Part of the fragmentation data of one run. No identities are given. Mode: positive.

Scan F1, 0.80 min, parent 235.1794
ProductMz;Intensity
235.1808;100
86.0955;29

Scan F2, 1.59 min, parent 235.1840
ProductMz;Intensity
235.1810;100
212.9834;3
195.0635;3
166.0823;3
86.0949;15

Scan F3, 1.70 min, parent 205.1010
ProductMz;Intensity
205.0993;25
189.0737;15
188.0706;100
187.0009;3
170.0629;7
159.0899;3
146.0591;9
103.0496;4

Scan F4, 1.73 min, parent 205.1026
ProductMz;Intensity
189.0748;11
188.0696;100
170.0641;5
160.0897;3
159.0971;3
146.0604;18
132.0784;2
128.9472;3

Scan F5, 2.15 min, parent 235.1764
ProductMz;Intensity
235.1789;100
218.1104;1
217.1205;1
213.9287;3
86.0949;24

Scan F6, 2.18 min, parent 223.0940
ProductMz;Intensity
223.0944;100
177.9837;22

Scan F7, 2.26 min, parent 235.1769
ProductMz;Intensity
199.1009;85
166.0837;100
87.0917;85
86.0942;25

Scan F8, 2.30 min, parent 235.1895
ProductMz;Intensity
204.0193;29
104.0544;23
86.0956;100

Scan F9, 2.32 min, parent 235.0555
ProductMz;Intensity
235.0579;100
87.0999;39
86.0950;37

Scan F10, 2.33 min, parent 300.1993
ProductMz;Intensity
300.1960;18
284.1837;28
283.1728;100
251.0788;5
239.9017;9
235.9620;19
177.1209;17
169.2050;19
90.0625;15

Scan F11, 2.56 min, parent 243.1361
ProductMz;Intensity
243.1331;100
225.1252;9
198.1281;7
197.1279;18
133.1055;10
132.0980;18

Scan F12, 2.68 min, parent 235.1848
ProductMz;Intensity
193.0066;34
154.0167;21
86.0977;100

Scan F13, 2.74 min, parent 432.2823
ProductMz;Intensity
432.2794;26
416.2549;28
415.2526;100
372.2208;17
371.2172;5
349.0453;8
321.0390;6
299.0735;6
239.1453;11
221.1353;10
181.0532;8
177.1135;17
158.9931;6
133.0860;18

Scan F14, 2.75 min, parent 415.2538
ProductMz;Intensity
415.2575;100
381.1877;12
373.1667;17
370.9097;10
369.1417;13
240.1630;11
240.0586;18
235.0677;16
225.9910;15
222.1354;10
211.0567;18
177.1107;41
133.0844;49
89.0605;35

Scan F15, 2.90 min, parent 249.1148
ProductMz;Intensity
249.1122;100
217.0917;8
213.0702;7
204.0746;7
191.0981;4
189.1051;6
187.0736;12
175.0743;16
174.0648;7
161.0916;3
157.0587;7
134.0648;5

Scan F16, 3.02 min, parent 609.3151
ProductMz;Intensity
609.3087;100
566.9907;3
547.4310;3
537.1364;3
520.9711;4
387.1052;4
371.1169;4
369.1571;3
335.1538;3
315.0474;3
299.1537;4
299.0745;3
296.0010;3
257.9979;3

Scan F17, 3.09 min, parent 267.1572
ProductMz;Intensity
267.1549;100
250.1147;8
249.1536;3
249.1070;35
244.9107;2
237.1160;3
233.2111;2
225.1055;2
219.1083;2
219.0605;2
185.1299;3
183.0981;3
171.1103;3
147.0323;3

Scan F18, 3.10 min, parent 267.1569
ProductMz;Intensity
267.1564;100
249.1143;13
231.1050;6
206.0857;3
195.0863;3
175.1071;4
161.0913;3

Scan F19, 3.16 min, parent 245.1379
ProductMz;Intensity
245.1349;100
228.1291;11
227.1213;13
197.1156;14

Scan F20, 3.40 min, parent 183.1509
ProductMz;Intensity
183.1481;100
156.1360;64
141.9612;6
97.9939;5
97.9695;17

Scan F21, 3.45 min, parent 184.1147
ProductMz;Intensity
184.1165;100
179.1097;53
174.9700;19
166.0948;19
161.9754;25
161.0996;50
159.9634;17
153.0505;7
143.0902;17
125.0564;10
125.0200;12
109.0679;23
97.9626;17

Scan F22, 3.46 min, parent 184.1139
ProductMz;Intensity
184.1165;100
181.1246;10
179.1133;28
177.9766;11
161.9431;11
161.1007;76
159.9709;11
139.0371;15
125.0319;13

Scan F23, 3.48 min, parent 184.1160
ProductMz;Intensity
184.1149;100
179.1105;23
162.1008;17
161.0962;93
160.9636;16
159.0820;15
156.1373;29
140.1085;20
113.9597;14

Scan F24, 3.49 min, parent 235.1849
ProductMz;Intensity
235.1812;100
202.2529;1
192.9428;4
136.0088;4
86.0966;16

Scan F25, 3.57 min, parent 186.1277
ProductMz;Intensity
186.1288;100
182.1296;25
181.1254;19
181.1007;9
164.1198;12
163.1146;88
151.1124;10
146.1055;6
144.0878;10
102.9696;13
97.0465;14

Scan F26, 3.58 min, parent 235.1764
ProductMz;Intensity
231.1090;21
225.0473;19
194.9324;27
176.0561;15
86.0972;100

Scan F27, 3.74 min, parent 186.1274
ProductMz;Intensity
186.1285;100
182.1268;8
181.1273;21
179.9533;9
165.0212;10
164.1253;7
163.1141;91
145.1065;53
143.9566;8
135.0829;8
133.0977;6
131.1002;6
100.0607;5

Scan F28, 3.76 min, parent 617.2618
ProductMz;Intensity
617.2538;100
486.1233;8
336.1090;10
309.9483;8
283.1719;12
266.1146;13
265.1460;8
251.0635;8
249.0911;9
227.1157;11
199.0596;9
133.0874;17
121.0664;9
89.0581;11

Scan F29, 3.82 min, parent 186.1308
ProductMz;Intensity
186.1320;100
181.9466;16
181.1215;10
178.1275;7
170.0807;10
165.1198;12
164.1137;25
163.1155;84
145.1065;16
139.1182;3
126.0958;8
107.0516;13
79.0175;9

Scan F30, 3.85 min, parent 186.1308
ProductMz;Intensity
186.1294;57
181.9563;9
181.1236;35
164.1084;12
163.1146;100
162.0154;6
145.1044;7
127.0917;8
125.0940;4
97.0474;3

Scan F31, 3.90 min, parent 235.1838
ProductMz;Intensity
235.1821;100
217.0872;5
212.9930;2
207.0231;6
175.0684;3
87.0957;8
86.0952;10

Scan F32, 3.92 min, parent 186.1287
ProductMz;Intensity
186.1314;59
181.1243;46
177.0189;8
169.0776;3
165.1137;8
163.9391;6
163.1143;100
161.9260;7
147.1039;5
146.1003;6
145.1025;23
127.0905;6
97.0465;6
89.0385;7

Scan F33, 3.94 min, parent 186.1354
ProductMz;Intensity
181.1284;44
164.1155;7
163.1133;100
162.9957;4
145.1008;15
139.0755;7
135.9927;6
127.0890;8
121.0742;11
118.0741;6

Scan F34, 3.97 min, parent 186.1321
ProductMz;Intensity
186.1290;100
181.9511;6
181.1270;62
169.0829;12
164.1887;2
164.1159;56
163.1129;89
163.0758;8
145.9953;9
145.1027;15
127.0924;17
121.0664;8
107.0519;9

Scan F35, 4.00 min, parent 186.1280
ProductMz;Intensity
186.1298;100
182.1295;12
181.1216;74
165.1163;12
164.1159;6
163.1135;87
145.0982;25
139.0741;9
125.0974;6
89.0410;11

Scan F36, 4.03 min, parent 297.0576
ProductMz;Intensity
297.0593;100
295.1869;7
260.2008;7
257.2490;10
257.0032;6
217.1576;8
200.9857;17
188.9075;6
177.0589;10
177.0195;9
162.0075;9
158.9764;18
144.8556;7
109.0779;7

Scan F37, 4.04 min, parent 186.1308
ProductMz;Intensity
186.1302;55
181.1237;24
181.1026;4
169.9834;3
167.1542;5
164.1153;6
163.1143;100
146.0975;3
145.1029;7
127.0960;5
121.0687;4
95.0151;7

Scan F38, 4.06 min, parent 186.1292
ProductMz;Intensity
186.1307;82
182.1328;12
181.1254;24
176.0256;6
169.1613;7
164.1177;15
163.1138;100
145.1050;10
145.0111;7
143.0870;6
127.0925;16
109.1013;7
99.0623;8
93.0363;9

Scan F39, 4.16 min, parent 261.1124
ProductMz;Intensity
241.9862;17
197.1203;100

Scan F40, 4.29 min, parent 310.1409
ProductMz;Intensity
310.1395;100
291.1664;9
250.1484;13
209.1463;10
207.0560;11
188.7751;6
149.1172;18

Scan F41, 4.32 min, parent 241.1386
ProductMz;Intensity
239.0896;67
223.1328;59
213.0043;100
204.9907;72
204.8634;80
199.0656;80
146.9643;86

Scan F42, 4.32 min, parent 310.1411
ProductMz;Intensity
310.1382;100
287.1099;6
263.0728;6
259.0960;7
197.2245;12
148.1099;50
117.9930;12

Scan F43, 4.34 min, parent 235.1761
ProductMz;Intensity
233.1089;24
200.2004;46
175.1075;43
97.9948;59
86.0964;100

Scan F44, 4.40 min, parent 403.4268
ProductMz;Intensity
367.2576;5
248.9179;4
244.0999;5
213.1060;8
211.9559;12
203.2276;17
202.9085;3
202.2159;100
106.0689;8

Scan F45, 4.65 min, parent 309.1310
ProductMz;Intensity
309.1275;100
291.1916;7
275.2032;9
263.0920;8
237.1420;10
193.0291;3
183.0346;8

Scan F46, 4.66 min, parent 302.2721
ProductMz;Intensity
302.2678;51
285.2598;12
284.2599;27
267.2488;16
266.2488;100
264.2258;8
263.1770;8
248.2375;8
236.2415;12
221.2330;9
183.1757;17
141.0909;7
116.0674;12
113.0591;15

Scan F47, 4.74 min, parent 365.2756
ProductMz;Intensity
365.2809;100
363.2448;11
349.2120;12
326.0227;18
323.1475;13
323.0528;13
307.2826;23
263.2119;8
262.2119;10
225.0744;4
223.0961;11
212.9979;12

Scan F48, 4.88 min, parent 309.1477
ProductMz;Intensity
309.1515;100
290.1934;7
267.0948;6
266.0758;11
251.2051;6
235.0745;8
226.0700;8
189.0960;11
185.0994;12
162.0661;14
161.0513;12
137.0546;6
133.0579;8
123.0393;8

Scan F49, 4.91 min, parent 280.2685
ProductMz;Intensity
278.2499;93
263.1497;88
262.2501;63
260.2299;47
252.0379;24
248.2295;35
240.0363;74
239.0814;65
220.0450;100
181.1183;75
177.1673;54
95.0843;74

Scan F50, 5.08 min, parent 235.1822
ProductMz;Intensity
87.0990;100

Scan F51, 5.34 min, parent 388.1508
ProductMz;Intensity
383.1387;59
366.1347;23
365.1408;39
276.1566;19
275.1526;78
267.1203;75
258.1472;23
257.1484;21
251.0283;32
239.1310;40
195.0974;19
189.1084;19
120.0547;53
119.0502;100

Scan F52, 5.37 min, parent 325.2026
ProductMz;Intensity
323.1646;23
322.8561;5
285.7029;5
277.0177;13
271.2060;18
268.2698;10
185.0950;17
175.0294;17
169.1951;18
157.1789;8
157.0153;100
139.0048;72

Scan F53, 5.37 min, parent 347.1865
ProductMz;Intensity
347.1914;100
345.3754;5
341.1318;23
278.1604;16
265.2109;17
257.1421;19
242.2374;10
207.2136;18

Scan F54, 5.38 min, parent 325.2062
ProductMz;Intensity
303.2840;5
267.2668;16
209.0184;17
193.0098;16
175.0232;34
171.0795;10
157.0153;97
149.1021;25
141.0135;15
139.0077;100
111.1181;27
107.0843;17
99.1176;17

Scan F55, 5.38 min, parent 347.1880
ProductMz;Intensity
347.1880;100
345.3286;7
329.2675;9
311.2773;12
309.3085;8
251.1951;11
201.0985;14
190.9543;8
160.9859;18

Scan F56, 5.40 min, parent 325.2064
ProductMz;Intensity
323.1477;9
309.3117;23
307.1898;13
273.1820;13
266.2793;9
196.0668;13
159.0144;21
157.0147;100
139.0024;71
107.0463;11
85.1055;14

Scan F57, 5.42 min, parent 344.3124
ProductMz;Intensity
341.1308;23
327.2523;8
326.3047;33
309.2974;33
308.2931;100
307.2833;7
306.2817;8
301.1753;7
290.2878;7
279.2969;14
278.2874;9
255.0779;7
225.2200;25
137.1384;7

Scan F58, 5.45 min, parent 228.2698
ProductMz;Intensity
228.2708;100
204.0157;11
200.1684;7
169.0881;12

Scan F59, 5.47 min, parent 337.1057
ProductMz;Intensity
337.1086;100
335.2289;12
335.2003;5
279.1197;3

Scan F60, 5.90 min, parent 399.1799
ProductMz;Intensity
399.1803;91
397.1481;8
382.3171;7
380.3138;8
319.2074;4
301.7795;5
298.2979;9
297.3002;43
296.2942;100
291.1815;7
239.2303;15
211.0284;4
151.0978;16
91.0551;14

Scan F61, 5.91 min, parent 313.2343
ProductMz;Intensity
313.2359;100
206.1210;7

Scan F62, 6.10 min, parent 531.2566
ProductMz;Intensity
531.2557;100
528.4135;6
515.3611;6
465.1616;5
456.0966;6
411.3187;5
385.1801;5
363.2476;5
357.2413;7
311.1959;6
228.1016;6
209.1112;8
195.1254;8
169.0882;5

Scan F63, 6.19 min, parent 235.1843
ProductMz;Intensity
235.1813;100
229.0468;3
179.0677;3
86.0952;13

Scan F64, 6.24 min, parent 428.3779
ProductMz;Intensity
310.2849;26
309.2786;100

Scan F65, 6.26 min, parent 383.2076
ProductMz;Intensity
383.2050;100
365.2309;7
339.9207;10
310.3152;10
297.1879;9
289.2772;4
283.2492;6
264.0463;6
239.1286;13
237.1126;11

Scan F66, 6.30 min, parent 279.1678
ProductMz;Intensity
261.0477;6
243.0295;4
242.0345;2
220.1832;8
206.0861;9
205.0844;69
201.0421;4
194.9822;6
167.0340;6
150.0246;17
149.0233;100

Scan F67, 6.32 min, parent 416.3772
ProductMz;Intensity
416.3715;100
375.1966;4
333.1081;4
315.2022;3
301.1876;4
298.2839;12
297.2783;28
285.2525;4
284.2662;9
283.2610;87
181.0950;3
165.0726;5
127.1436;4
104.0729;5

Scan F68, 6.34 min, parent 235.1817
ProductMz;Intensity
235.1810;100
86.0949;18

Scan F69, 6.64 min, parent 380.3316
ProductMz;Intensity
364.3092;21
363.3142;100
319.2821;14
293.1512;9
243.0369;15
210.0803;9
195.1154;37
187.0249;12
179.0643;18
178.1162;11
177.1092;27
125.1358;7
107.0645;12

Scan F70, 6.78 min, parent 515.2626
ProductMz;Intensity
515.2625;100
513.3691;7
495.4031;10
467.1711;6
453.3428;6
436.3786;5
433.3055;5
301.2148;7
245.0631;6
240.1834;6
229.1412;8
203.0748;9
142.9326;6
99.1123;6

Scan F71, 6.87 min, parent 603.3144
ProductMz;Intensity
603.3145;100
601.3922;3
600.4932;4
524.3630;5
523.4159;6
523.3625;3
484.3593;3
483.3763;3
475.4159;3
439.3421;5
413.3123;4
239.0850;3
195.0621;3
119.0861;3

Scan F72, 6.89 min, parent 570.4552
ProductMz;Intensity
570.4591;100
554.4274;20
553.4385;11
528.1384;8
368.3582;10
312.2946;10
284.1737;10
277.1797;8
271.2596;22
197.2234;9
185.1190;18
177.1131;10
160.0971;12
117.0878;7

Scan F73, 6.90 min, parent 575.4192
ProductMz;Intensity
575.4127;100
573.4860;4
573.4297;4
555.4334;7
496.4394;15
431.2565;4
397.3457;19
392.3505;6
375.1116;4
267.1170;6
247.0955;6
243.1615;7
189.1045;8
133.0784;6

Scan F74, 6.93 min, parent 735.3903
ProductMz;Intensity
735.3920;100
733.4731;2
733.4220;2
655.5010;4
636.4850;2
635.4427;3
634.4526;3
631.4412;2
617.4515;2
616.4515;5
615.4427;12
572.4205;1
547.3275;2
115.0773;1

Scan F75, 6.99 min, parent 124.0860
ProductMz;Intensity
124.0881;100
124.0372;32
123.1151;9
123.0894;9

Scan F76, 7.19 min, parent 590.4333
ProductMz;Intensity
590.4314;100
587.3911;4
530.2669;2
529.2754;5
429.3755;3
412.3636;6
411.3631;51
317.1793;3
307.2539;2
284.2659;4
283.2615;10
240.1242;2
219.1644;2
133.0854;3

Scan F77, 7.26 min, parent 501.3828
ProductMz;Intensity
501.3772;100
415.1873;1
397.1973;1
371.1728;2
284.2687;1
283.2655;12
221.1367;1
215.0961;1
205.1230;1
169.0445;1
133.0845;3
101.0655;1
99.0419;1
83.0862;1

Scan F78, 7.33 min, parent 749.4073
ProductMz;Intensity
749.4100;100
747.5883;3
648.4713;3
634.3934;3
630.4735;6
629.4542;8
474.2637;3
319.2334;3
274.1723;4
231.0937;3
197.0747;2
177.1160;3
177.0889;3
161.1181;3

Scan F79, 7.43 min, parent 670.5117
ProductMz;Intensity
670.5100;25
653.4837;4
387.2148;3
357.3439;4
328.2087;3
285.2693;4
284.2710;12
283.2655;100
251.0820;3
221.1378;3
177.1122;11
175.0953;3
133.0835;14
89.0542;3

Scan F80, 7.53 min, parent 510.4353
ProductMz;Intensity
510.4309;94
495.3959;9
494.4098;29
493.4041;100
453.3322;8
450.3724;7
343.3148;7
299.2994;12
283.1765;28
257.2472;8
239.2337;21
177.1108;8
133.0824;13
95.0803;7

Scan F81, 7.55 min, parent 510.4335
ProductMz;Intensity
510.4270;38
494.4169;33
493.4104;100
405.3667;10
299.2896;15
283.1842;27
257.2416;18
225.1611;9
177.1092;14
175.1136;10
133.0850;17
113.0588;11
89.0632;11
81.0668;10

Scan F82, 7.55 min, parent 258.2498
ProductMz;Intensity
258.2516;100
239.2382;17
237.2262;43
219.2175;17
201.1906;19
187.1600;30
163.1438;32
149.1337;26
139.1091;23
123.1251;24
111.1107;19
107.0824;19
103.0727;42
85.0989;19

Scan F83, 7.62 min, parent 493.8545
ProductMz;Intensity
493.8530;44
485.8376;35
485.3363;62
377.2203;43
333.1882;22
313.3091;31
254.1454;28
232.1298;37
221.1319;28
188.1015;19
177.1142;59
133.0851;100
97.0984;24
89.0587;24

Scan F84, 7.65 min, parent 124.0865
ProductMz;Intensity
124.0862;100
124.0339;17

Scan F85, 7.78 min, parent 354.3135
ProductMz;Intensity
354.3144;87
349.3074;22
339.1488;13
337.1474;12
332.3025;17
331.3042;100
314.2979;16
313.2939;31
296.1032;12
149.1002;13
145.1027;16
131.0853;17
117.0766;16
93.0322;12

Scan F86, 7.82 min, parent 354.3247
ProductMz;Intensity
354.3199;100
349.3039;8
332.3114;21
331.3025;86
313.2916;21
246.1913;9
245.2336;11
227.0879;9
171.1361;12
147.0862;12
131.0843;8
117.0673;11
115.0588;12
111.0658;9

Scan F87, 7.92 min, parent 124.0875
ProductMz;Intensity
124.0858;100
124.0330;11
123.0874;5

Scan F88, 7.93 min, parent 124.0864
ProductMz;Intensity
124.2112;3
124.0839;100
124.0354;13
123.0940;5

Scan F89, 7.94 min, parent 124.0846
ProductMz;Intensity
124.1240;2
124.0873;100
124.0359;32
123.0900;10

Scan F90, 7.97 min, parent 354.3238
ProductMz;Intensity
354.3194;100
349.3254;7
332.3055;12
331.3015;93
313.2866;8
253.2873;5
149.0970;7
147.0843;10
119.0676;7
117.0750;9
111.0641;5
103.0593;5
99.0623;8
95.0175;5

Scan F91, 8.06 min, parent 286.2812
ProductMz;Intensity
286.2837;100
249.1824;67
235.2460;28
229.1576;57
219.1898;35
167.1414;48
157.1315;28
135.1002;43
132.1071;50
131.1066;57
123.1176;63
107.0915;54
97.0938;49
89.0652;26

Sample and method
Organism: Homo sapiens
Mass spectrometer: maXis
Preparation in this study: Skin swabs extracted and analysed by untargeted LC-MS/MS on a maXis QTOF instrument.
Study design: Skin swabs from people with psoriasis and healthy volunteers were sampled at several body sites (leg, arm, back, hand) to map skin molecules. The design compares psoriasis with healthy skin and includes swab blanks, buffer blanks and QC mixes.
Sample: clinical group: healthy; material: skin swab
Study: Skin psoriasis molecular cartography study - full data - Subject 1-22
